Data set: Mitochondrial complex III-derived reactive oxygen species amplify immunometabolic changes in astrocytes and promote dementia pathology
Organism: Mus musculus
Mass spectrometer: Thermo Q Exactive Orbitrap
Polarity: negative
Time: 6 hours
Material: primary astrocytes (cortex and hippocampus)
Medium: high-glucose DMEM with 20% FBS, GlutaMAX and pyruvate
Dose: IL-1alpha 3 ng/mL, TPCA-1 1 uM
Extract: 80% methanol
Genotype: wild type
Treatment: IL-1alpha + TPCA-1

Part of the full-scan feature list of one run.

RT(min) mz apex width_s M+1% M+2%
13.59 296.895 3.4e4 28 - -
13.59 163.040 3.2e4 258 - -
13.61 404.053 6.6e4 56 - -
13.61 625.186 5.1e4 14 - -
13.61 176.020 4.3e4 10 - -
13.61 370.989 3.5e4 6 - -
13.61 352.849 2.7e4 10 - -
13.63 436.827 4.2e4 18 - -
13.63 416.966 3.0e4 11 - -
13.63 456.846 2.8e4 17 - -
13.65 369.976 2.1e5 15 - -
13.65 126.031 1.0e5 257 - -
13.65 194.956 5.4e4 10 - -
13.67 342.929 3.9e5 21 - -
13.67 75.009 3.6e5 261 - -
13.67 361.029 9.6e4 14 - -
13.67 476.958 4.5e4 23 - -
13.67 243.062 3.7e4 11 - -
13.67 121.040 3.3e4 13 - -
13.67 337.000 2.8e4 8 - -
13.69 445.016 1.7e5 14 - -
13.69 156.912 1.1e5 8 - -
13.69 261.073 6.9e4 11 - -
13.69 158.910 4.9e4 32 - -
13.69 135.031 4.8e4 36 - -
13.69 132.868 3.3e4 35 - -
13.71 402.010 3.0e5 16 10 -
13.71 246.062 1.2e5 21 - -
13.71 457.993 1.0e5 15 - -
13.71 282.954 4.5e4 8 - -
13.71 317.099 4.3e4 10 - -
13.71 264.960 2.8e4 16 - -
13.73 829.079 9.7e4 15 30 -
13.73 338.066 6.7e4 15 - -
13.73 753.083 3.0e4 13 - -
13.76 306.067 3.1e5 13 22 -
13.76 158.082 7.1e4 294 - -
13.76 905.074 4.1e4 14 - -
13.76 247.166 3.9e4 23 - -
13.78 633.127 2.2e5 14 28 11
